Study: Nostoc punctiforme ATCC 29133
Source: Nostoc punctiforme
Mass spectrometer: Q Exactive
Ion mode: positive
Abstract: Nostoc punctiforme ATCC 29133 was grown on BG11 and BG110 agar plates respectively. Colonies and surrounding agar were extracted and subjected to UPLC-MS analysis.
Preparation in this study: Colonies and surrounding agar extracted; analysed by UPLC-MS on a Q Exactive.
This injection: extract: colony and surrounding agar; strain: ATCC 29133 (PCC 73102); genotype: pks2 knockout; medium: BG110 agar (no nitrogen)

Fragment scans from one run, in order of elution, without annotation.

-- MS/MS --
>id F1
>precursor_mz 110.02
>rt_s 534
MZ | intensity
----- | -----
87.0044 | 999
88.0235 | 279
79.0183 | 220
96.0096 | 190
56.9655 | 179
97.0098 | 136
88.0045 | 105
86.0068 | 44
77.9990 | 35
67.0549 | 30
55.0550 | 26
70.0131 | 24
97.0287 | 24
72.9377 | 21
81.0704 | 20

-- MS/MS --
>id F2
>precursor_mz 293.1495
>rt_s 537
MZ | intensity
----- | -----
275.1381 | 999
293.1484 | 374
276.1431 | 177
247.1434 | 131
86.0968 | 93
229.1329 | 78
147.0912 | 69
101.0170 | 50
70.0657 | 50
120.0808 | 30
129.1021 | 27
84.0812 | 26
72.0813 | 24
230.0799 | 23
102.0915 | 21
202.1079 | 20

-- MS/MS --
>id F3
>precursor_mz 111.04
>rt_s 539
MZ | intensity
----- | -----
87.0044 | 999
88.0235 | 256
79.0183 | 247
56.9655 | 231
96.0096 | 186
97.0097 | 146
88.0047 | 100
98.0073 | 60
77.9991 | 42
69.0704 | 41
89.0023 | 38
86.0068 | 29
109.0760 | 24
70.0658 | 24
55.0549 | 23
70.0131 | 23
97.0286 | 23
72.9376 | 23
109.1014 | 22
67.0549 | 22

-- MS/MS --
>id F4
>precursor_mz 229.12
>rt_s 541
MZ | intensity
----- | -----
100.1123 | 999
227.1747 | 346
209.1643 | 282
211.1073 | 178
141.1019 | 123
101.1156 | 106
169.0968 | 87
210.1672 | 69
163.9398 | 69
181.9509 | 44
83.0860 | 36
128.9508 | 36
113.0348 | 32
212.1102 | 26
55.0550 | 24
70.0658 | 24
86.0968 | 21
117.1388 | 21

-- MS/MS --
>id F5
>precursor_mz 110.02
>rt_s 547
MZ | intensity
----- | -----
87.0044 | 999
79.0183 | 291
88.0235 | 212
56.9655 | 184
88.0046 | 128
97.0098 | 120
96.0095 | 114
77.9991 | 58
86.0068 | 44
67.0549 | 31
55.0550 | 24
81.0704 | 24

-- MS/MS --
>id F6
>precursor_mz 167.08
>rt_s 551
MZ | intensity
----- | -----
124.0869 | 999
84.9601 | 512
167.0812 | 134
102.9705 | 86
125.0708 | 81
150.0655 | 77
125.0903 | 70
143.9966 | 35
149.0706 | 34
125.9861 | 33
148.0866 | 28
84.0448 | 27
165.1133 | 22
120.9807 | 20

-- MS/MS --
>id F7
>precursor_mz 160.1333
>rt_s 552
MZ | intensity
----- | -----
97.1015 | 999
125.0961 | 689
83.0860 | 554
107.0857 | 303
55.0550 | 280
142.1225 | 160
79.0547 | 146
128.9507 | 129
55.9351 | 126
137.9866 | 121
146.9611 | 114
81.0702 | 106
86.0605 | 94
98.1047 | 91
69.0342 | 84
100.1124 | 76
153.9555 | 75
57.0706 | 75
67.0548 | 71
138.9857 | 70
69.0705 | 70
143.1065 | 65

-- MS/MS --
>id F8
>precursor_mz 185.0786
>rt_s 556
MZ | intensity
----- | -----
185.0782 | 999
166.0859 | 951
138.0910 | 404
101.9500 | 271
84.9602 | 236
113.9637 | 91
167.0895 | 87
88.0219 | 83
119.9606 | 80
69.0707 | 44
95.0857 | 42
101.0711 | 41
140.0701 | 37
55.9351 | 37
98.9845 | 30
105.9347 | 29
109.1017 | 29
86.0966 | 28
139.0753 | 26
70.0656 | 25
81.0703 | 25
117.9800 | 24

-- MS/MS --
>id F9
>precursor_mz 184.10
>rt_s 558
MZ | intensity
----- | -----
166.0859 | 999
138.0909 | 222
101.9502 | 141
167.0896 | 115
84.9602 | 108
113.9638 | 93
184.0965 | 54
137.0597 | 49
141.9582 | 44
119.9603 | 43
159.9687 | 35
95.0857 | 30
92.0419 | 28

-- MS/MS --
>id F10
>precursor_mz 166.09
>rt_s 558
MZ | intensity
----- | -----
124.0869 | 999
84.9601 | 482
164.1179 | 96
125.0708 | 72
125.0904 | 65
102.9705 | 50
148.0865 | 49
150.0661 | 41
125.9862 | 36
105.0700 | 35
138.0912 | 33
84.0450 | 27
143.9966 | 27

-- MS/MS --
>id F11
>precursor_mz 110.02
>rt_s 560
MZ | intensity
----- | -----
87.0045 | 999
79.0183 | 197
88.0235 | 181
56.9655 | 147
96.0096 | 140
97.0098 | 98
88.0046 | 97
86.0070 | 47
77.9991 | 46
67.0549 | 30

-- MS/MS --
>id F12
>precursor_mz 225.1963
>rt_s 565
MZ | intensity
----- | -----
207.1851 | 999
225.1956 | 328
185.0781 | 211
208.1885 | 155
101.9501 | 154
137.9708 | 151
119.9604 | 95
160.9866 | 89
155.9809 | 64
185.1281 | 50
178.9973 | 45
95.0605 | 33
69.0453 | 33
86.0969 | 32
177.9561 | 31
125.0708 | 27
113.9638 | 26
163.1114 | 25
125.0598 | 23
159.9687 | 23
131.9740 | 21

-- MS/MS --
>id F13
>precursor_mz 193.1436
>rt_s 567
MZ | intensity
----- | -----
59.0498 | 999
135.0439 | 115
139.9818 | 51
57.0343 | 49
120.0808 | 48
167.9768 | 47
60.0532 | 36
58.0659 | 35
116.9664 | 34
89.0601 | 31
170.9727 | 31
169.9735 | 29
168.9776 | 28
117.0911 | 26
152.0814 | 25
141.9696 | 24
140.9820 | 22
141.9789 | 22

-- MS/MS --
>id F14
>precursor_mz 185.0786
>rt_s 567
MZ | intensity
----- | -----
185.0781 | 999
101.9501 | 107
84.9602 | 81
113.9640 | 21
88.0223 | 15
67.9713 | 14

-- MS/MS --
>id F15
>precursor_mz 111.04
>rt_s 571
MZ | intensity
----- | -----
87.0044 | 999
79.0183 | 235
88.0235 | 215
56.9655 | 191
97.0098 | 144
96.0096 | 133
88.0045 | 129
98.0075 | 62
89.0023 | 53
77.9991 | 47
67.0548 | 45
109.0760 | 43
55.0550 | 39
93.0701 | 31
86.0067 | 31
69.0704 | 29
83.0497 | 26
97.0286 | 23
70.0131 | 22
69.0453 | 21
109.1012 | 21

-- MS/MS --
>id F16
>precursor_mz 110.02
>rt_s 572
MZ | intensity
----- | -----
87.0044 | 999
88.0235 | 226
79.0183 | 202
56.9655 | 182
96.0097 | 156
97.0098 | 145
88.0046 | 124
86.0069 | 58
67.0548 | 35
77.9991 | 34
55.0550 | 34
93.0703 | 33
69.0705 | 28
72.9376 | 25
81.0705 | 24
83.0496 | 21

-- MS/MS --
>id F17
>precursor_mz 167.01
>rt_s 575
MZ | intensity
----- | -----
124.0869 | 999
84.9601 | 465
125.0902 | 75
125.0708 | 74
102.9705 | 64
150.0659 | 42
148.0866 | 42
84.0449 | 40
143.9964 | 34
125.9860 | 31
165.1135 | 28

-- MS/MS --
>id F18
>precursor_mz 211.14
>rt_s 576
MZ | intensity
----- | -----
168.0765 | 999
211.1439 | 164
150.0659 | 138
169.0802 | 98
86.0969 | 76
70.0657 | 32
59.0499 | 27
107.0858 | 25
171.0992 | 24

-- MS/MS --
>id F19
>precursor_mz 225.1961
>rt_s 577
MZ | intensity
----- | -----
207.1851 | 999
185.0781 | 312
225.1955 | 306
164.0702 | 187
208.1885 | 153
182.0445 | 142
163.1114 | 121
101.9501 | 102
125.0597 | 69
119.9604 | 61
137.9710 | 58
208.0598 | 56
160.9866 | 48
178.0495 | 41
95.0604 | 31
151.0752 | 28
69.0454 | 25
178.9975 | 22
125.0708 | 20

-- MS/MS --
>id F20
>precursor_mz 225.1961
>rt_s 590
MZ | intensity
----- | -----
207.1851 | 999
225.1955 | 368
185.0780 | 309
208.1885 | 154
101.9501 | 114
137.9707 | 106
119.9604 | 76
160.9865 | 70
69.0453 | 40
155.9814 | 38
208.0599 | 35
178.9974 | 31
125.0708 | 29
95.0606 | 27
177.9557 | 27

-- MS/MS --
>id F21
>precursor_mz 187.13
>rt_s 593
MZ | intensity
----- | -----
185.0780 | 999
170.1171 | 116
88.0219 | 98
123.0805 | 68
125.0960 | 37
121.0649 | 34
107.0857 | 32
83.0859 | 30
95.0858 | 30
139.0751 | 27
181.9501 | 25
163.9396 | 25
167.0699 | 24
109.1014 | 24
84.9601 | 24
135.0804 | 23
142.1222 | 23
93.0702 | 22
165.9818 | 22
153.0906 | 20

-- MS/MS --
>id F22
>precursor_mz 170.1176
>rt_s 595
MZ | intensity
----- | -----
97.1015 | 999
125.0961 | 881
107.0857 | 832
83.0859 | 660
170.1170 | 484
124.1121 | 453
135.0802 | 334
142.1223 | 296
79.0547 | 295
55.0550 | 249
67.0548 | 225
93.0702 | 172
153.0906 | 155
89.0713 | 141
81.0703 | 126
100.1123 | 122
86.0604 | 115
72.0450 | 110
109.1013 | 104
152.1066 | 97
126.0993 | 90
69.0341 | 83

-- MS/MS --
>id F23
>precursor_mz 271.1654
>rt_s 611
MZ | intensity
----- | -----
116.0707 | 999
128.1069 | 302
70.0657 | 225
86.0968 | 196
117.0741 | 58
224.1755 | 30
129.1103 | 23

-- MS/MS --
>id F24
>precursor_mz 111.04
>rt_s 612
MZ | intensity
----- | -----
87.0044 | 999
79.0183 | 167
88.0235 | 163
97.0097 | 155
56.9655 | 153
88.0045 | 126
96.0096 | 125
77.9992 | 57
98.0075 | 50
109.0760 | 49
89.0022 | 49
67.0548 | 47
55.0550 | 37
69.0705 | 36
70.0131 | 30
70.0657 | 28
69.0453 | 27
83.0860 | 27
93.0702 | 26
109.1013 | 24
86.0067 | 22
68.0501 | 21

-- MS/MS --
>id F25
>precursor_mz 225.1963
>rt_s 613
MZ | intensity
----- | -----
207.1852 | 999
225.1956 | 248
137.9708 | 243
208.1884 | 158
160.9866 | 151
155.9827 | 150
185.0783 | 141
101.9501 | 140
119.9605 | 116
178.9974 | 74
125.0709 | 60
177.9561 | 46
124.0870 | 36
131.9742 | 33
113.9637 | 28
159.9688 | 26
95.0605 | 25
123.0805 | 24
69.0453 | 24
105.0701 | 23
139.0750 | 20

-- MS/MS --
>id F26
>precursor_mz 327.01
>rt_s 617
MZ | intensity
----- | -----
98.9845 | 999
154.1223 | 367
171.1488 | 151
86.0969 | 63
116.9948 | 45
155.1261 | 37
174.9919 | 36
70.0658 | 28
109.1013 | 24

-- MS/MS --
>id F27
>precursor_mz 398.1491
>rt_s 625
MZ | intensity
----- | -----
266.1062 | 999
182.0491 | 751
248.0956 | 167
267.1090 | 150
86.0968 | 65
183.0527 | 51
231.0692 | 43
70.0657 | 38
249.0989 | 22
398.1465 | 20

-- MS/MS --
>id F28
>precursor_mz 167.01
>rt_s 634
MZ | intensity
----- | -----
124.0868 | 999
84.9601 | 232
125.0708 | 84
125.0904 | 63
148.0864 | 40
165.1129 | 31
84.0448 | 31
150.0659 | 29
102.9705 | 26

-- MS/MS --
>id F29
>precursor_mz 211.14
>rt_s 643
MZ | intensity
----- | -----
168.0763 | 999
211.1439 | 184
150.0658 | 142
86.0968 | 93
169.0801 | 87
72.0813 | 35
70.0657 | 30
170.0958 | 25
151.1109 | 25
185.1646 | 21

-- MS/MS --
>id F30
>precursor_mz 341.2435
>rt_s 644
MZ | intensity
----- | -----
154.1222 | 999
171.1487 | 428
155.1258 | 100
109.1013 | 57
125.0960 | 40
172.1521 | 39
170.1172 | 34
153.1384 | 33
137.0958 | 29
97.1015 | 28
305.2211 | 27
86.0968 | 26
172.1330 | 22
56.0502 | 21
211.1432 | 20

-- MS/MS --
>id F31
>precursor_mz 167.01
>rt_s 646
MZ | intensity
----- | -----
124.0869 | 999
84.9601 | 208
125.0708 | 84
125.0903 | 71
148.0864 | 35
150.0660 | 34
84.0448 | 29
165.1132 | 28
117.0700 | 23
102.9705 | 21

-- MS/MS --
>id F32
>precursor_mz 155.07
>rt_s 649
MZ | intensity
----- | -----
109.0649 | 999
81.0703 | 935
85.0652 | 385
155.0698 | 345
127.0752 | 275
111.0805 | 162
113.9637 | 152
131.9741 | 149
109.1010 | 91
79.0546 | 89
110.0680 | 81
95.0858 | 80
93.0702 | 76
57.0706 | 75
83.0859 | 75
71.0497 | 73
82.0735 | 61
67.0548 | 57
90.9481 | 43
99.0807 | 42
136.0390 | 41
97.0650 | 40

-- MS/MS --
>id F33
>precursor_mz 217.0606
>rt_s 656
MZ | intensity
----- | -----
199.0498 | 999
188.0814 | 177
200.0531 | 130
217.0596 | 104
111.0442 | 88
199.0958 | 36
189.0850 | 24
170.0363 | 24
102.0553 | 22
105.0700 | 22
198.2212 | 21
198.0313 | 21
171.0549 | 20

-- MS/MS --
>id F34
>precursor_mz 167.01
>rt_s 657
MZ | intensity
----- | -----
124.0869 | 999
84.9601 | 180
125.0708 | 94
125.0905 | 73
148.0865 | 41
165.1135 | 32
150.0657 | 27
84.0448 | 23

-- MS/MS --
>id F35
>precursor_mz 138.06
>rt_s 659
MZ | intensity
----- | -----
120.0444 | 999
56.9655 | 145
98.9844 | 100
121.0477 | 88
136.0615 | 32
136.0214 | 30
93.0702 | 27
95.0858 | 26
81.0703 | 23

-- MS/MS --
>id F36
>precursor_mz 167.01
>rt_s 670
MZ | intensity
----- | -----
124.0868 | 999
84.9601 | 165
125.0708 | 89
125.0903 | 72
148.0864 | 46
165.1131 | 34
150.0657 | 28
84.0447 | 26

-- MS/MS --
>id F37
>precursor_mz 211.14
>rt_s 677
MZ | intensity
----- | -----
168.0763 | 999
150.0659 | 161
211.1437 | 121
169.0802 | 90
86.0968 | 57
70.0657 | 25

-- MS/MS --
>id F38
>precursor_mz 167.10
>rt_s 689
MZ | intensity
----- | -----
124.0868 | 999
84.9601 | 144
125.0708 | 92
106.0733 | 84
125.0903 | 72
167.1009 | 49
148.0866 | 32
60.0450 | 32
165.1129 | 31
150.0657 | 28
105.0699 | 27
84.0446 | 24

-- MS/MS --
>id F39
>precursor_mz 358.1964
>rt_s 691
MZ | intensity
----- | -----
211.1435 | 999
143.0812 | 939
212.1469 | 131
86.0968 | 96
173.0915 | 85
127.0865 | 69
144.0849 | 59
340.1859 | 38
120.0655 | 37
102.0552 | 37
72.0813 | 36
69.0703 | 29
267.8818 | 24
294.1797 | 22
91.0583 | 22
74.0605 | 21
285.8928 | 21

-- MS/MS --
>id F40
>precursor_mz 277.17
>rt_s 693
MZ | intensity
----- | -----
149.0230 | 999
277.1689 | 590
105.0700 | 123
107.9669 | 97
241.1427 | 46
171.1014 | 41
213.9221 | 35
230.1287 | 34
235.1681 | 32
195.1378 | 25
167.0334 | 22
275.1712 | 22

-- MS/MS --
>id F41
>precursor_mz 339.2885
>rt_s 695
MZ | intensity
----- | -----
69.0705 | 999
83.0859 | 808
95.0859 | 732
81.0703 | 509
97.1015 | 486
67.0548 | 407
57.0706 | 377
121.1012 | 363
109.1013 | 356
168.1015 | 352
70.0658 | 338
55.0550 | 336
57.0343 | 320
86.0969 | 295
71.0862 | 275
93.0703 | 242
107.0858 | 238
135.1166 | 210
111.0808 | 149
97.0652 | 146
339.2899 | 141
149.1319 | 133

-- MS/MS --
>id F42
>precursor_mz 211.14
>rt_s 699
MZ | intensity
----- | -----
168.0764 | 999
150.0659 | 150
169.0803 | 81
86.0968 | 52
143.0811 | 23

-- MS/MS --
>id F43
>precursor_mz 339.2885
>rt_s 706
MZ | intensity
----- | -----
69.0705 | 999
83.0860 | 839
95.0859 | 702
97.1015 | 575
81.0704 | 540
89.0602 | 475
57.0706 | 426
55.0550 | 404
67.0549 | 383
109.1014 | 357
57.0342 | 333
121.1011 | 291
93.0702 | 265
135.1166 | 243
71.0861 | 227
107.0857 | 199
339.2884 | 166
97.0651 | 159
86.0970 | 159
111.1171 | 142
85.1015 | 141
123.1168 | 124

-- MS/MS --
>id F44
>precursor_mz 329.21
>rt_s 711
MZ | intensity
----- | -----
156.1016 | 999
98.9844 | 191
86.0968 | 152
157.1049 | 92
132.1017 | 66
198.1120 | 21

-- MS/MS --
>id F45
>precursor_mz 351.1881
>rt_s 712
MZ | intensity
----- | -----
220.0938 | 999
194.1147 | 157
221.0972 | 127
120.0807 | 116
178.0833 | 51
238.1041 | 45
154.0834 | 27

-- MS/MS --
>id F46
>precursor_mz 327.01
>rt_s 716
MZ | intensity
----- | -----
98.9845 | 999
156.1016 | 311
174.9918 | 109
86.0969 | 88
169.0970 | 40
116.9949 | 32
132.1017 | 24
225.1592 | 24

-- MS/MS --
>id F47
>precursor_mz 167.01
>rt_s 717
MZ | intensity
----- | -----
124.0869 | 999
84.9601 | 113
125.0708 | 93
125.0903 | 75
148.0866 | 50
165.1134 | 37
150.0658 | 32
84.0447 | 28
107.0606 | 23

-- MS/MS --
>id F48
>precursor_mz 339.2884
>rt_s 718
MZ | intensity
----- | -----
69.0705 | 999
83.0860 | 891
95.0859 | 748
97.1015 | 587
81.0704 | 570
57.0706 | 363
55.0550 | 340
67.0549 | 339
109.1013 | 337
57.0342 | 323
121.1012 | 284
107.0857 | 240
135.1166 | 238
86.0969 | 234
71.0862 | 233
93.0702 | 231
85.1016 | 155
97.0651 | 149
111.1169 | 140
339.2886 | 140
123.1170 | 119
111.0805 | 109

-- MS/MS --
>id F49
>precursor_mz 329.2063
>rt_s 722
MZ | intensity
----- | -----
156.1017 | 999
98.9845 | 287
86.0969 | 164
157.1051 | 92
132.1017 | 42

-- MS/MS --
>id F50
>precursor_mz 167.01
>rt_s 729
MZ | intensity
----- | -----
124.0869 | 999
84.9601 | 106
125.0708 | 82
125.0905 | 63
148.0866 | 50
165.1132 | 38
150.0659 | 30
84.0449 | 28
107.0606 | 22

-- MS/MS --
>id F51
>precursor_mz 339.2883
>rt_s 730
MZ | intensity
----- | -----
69.0705 | 999
83.0860 | 894
95.0859 | 785
81.0703 | 605
97.1015 | 590
67.0549 | 422
55.0550 | 391
57.0706 | 389
57.0342 | 368
109.1014 | 355
121.1012 | 318
71.0861 | 269
135.1166 | 240
107.0856 | 215
93.0703 | 197
85.1016 | 173
339.2884 | 169
111.1169 | 166
86.0969 | 154
97.0652 | 137
149.1323 | 136
79.0547 | 129

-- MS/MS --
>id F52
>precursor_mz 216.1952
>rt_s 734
MZ | intensity
----- | -----
163.1477 | 999
83.0859 | 982
97.1015 | 735
107.0856 | 506
121.1013 | 477
81.0703 | 470
69.0704 | 455
95.0858 | 425
97.0651 | 371
181.1583 | 308
111.0805 | 303
55.0550 | 248
109.1012 | 247
93.0703 | 246
125.0961 | 245
57.0706 | 232
123.1167 | 225
169.1216 | 195
135.1165 | 170
111.0440 | 165
71.0498 | 147
71.0861 | 147

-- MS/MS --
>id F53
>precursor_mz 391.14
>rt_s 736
MZ | intensity
----- | -----
149.0231 | 999
151.0208 | 625
121.0648 | 258
105.0337 | 167
150.0264 | 84
167.0335 | 74
152.0242 | 60
122.0681 | 28
123.0262 | 22

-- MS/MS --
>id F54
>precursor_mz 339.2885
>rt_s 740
MZ | intensity
----- | -----
69.0705 | 999
83.0860 | 799
95.0858 | 622
97.1015 | 539
81.0703 | 469
57.0706 | 320
109.1013 | 315
121.1012 | 306
67.0548 | 305
55.0549 | 304
57.0342 | 300
71.0861 | 214
93.0703 | 205
135.1167 | 194
107.0856 | 172
111.1169 | 148
97.0651 | 135
339.2882 | 124
85.1016 | 121
149.1321 | 106
79.0546 | 102
123.1168 | 95

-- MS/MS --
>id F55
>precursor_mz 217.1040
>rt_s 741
MZ | intensity
----- | -----
217.1042 | 999
83.0860 | 65
130.0321 | 60
121.1012 | 57
95.0859 | 55
105.0700 | 54
69.0705 | 53
107.0858 | 48
181.1220 | 44
97.1016 | 42
81.0704 | 41
163.1479 | 39
135.1165 | 36
155.0702 | 34
57.0706 | 33
129.0701 | 33
97.0651 | 32
109.1014 | 32
187.1231 | 31
93.0700 | 26
173.0818 | 26
133.1006 | 26

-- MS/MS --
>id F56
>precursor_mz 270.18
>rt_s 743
MZ | intensity
----- | -----
197.1144 | 999
225.1592 | 962
157.0968 | 717
198.1179 | 149
226.1625 | 116

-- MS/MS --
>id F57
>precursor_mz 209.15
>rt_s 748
MZ | intensity
----- | -----
168.0763 | 999
150.0658 | 182
84.9601 | 129
165.1269 | 128
87.0444 | 80
143.9965 | 42
169.0804 | 36
125.9861 | 34
209.1528 | 24

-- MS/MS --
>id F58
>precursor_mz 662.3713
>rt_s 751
MZ | intensity
----- | -----
531.2773 | 999
505.2981 | 324
532.2803 | 310
501.2667 | 121
506.3011 | 92
265.1151 | 90
289.1514 | 82
513.2670 | 50
376.1825 | 50
237.1203 | 49
487.2884 | 46
346.1724 | 45
475.2880 | 42
263.1721 | 40
502.2704 | 29
235.1047 | 28
178.0834 | 26
348.1882 | 24
86.0969 | 23
533.2836 | 20

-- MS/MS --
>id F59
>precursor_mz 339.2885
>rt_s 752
MZ | intensity
----- | -----
69.0705 | 999
83.0859 | 845
95.0859 | 704
97.1015 | 531
81.0703 | 531
55.0550 | 385
109.1013 | 367
67.0548 | 357
57.0342 | 349
57.0706 | 342
121.1011 | 317
135.1166 | 234
71.0861 | 215
107.0857 | 184
93.0703 | 180
339.2885 | 160
111.1169 | 157
85.1016 | 151
97.0651 | 129
149.1322 | 113
259.1196 | 111
79.0547 | 108

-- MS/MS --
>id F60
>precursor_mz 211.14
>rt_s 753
MZ | intensity
----- | -----
168.0763 | 999
150.0658 | 144
169.0803 | 83
211.1440 | 80
86.0967 | 37
115.0756 | 21
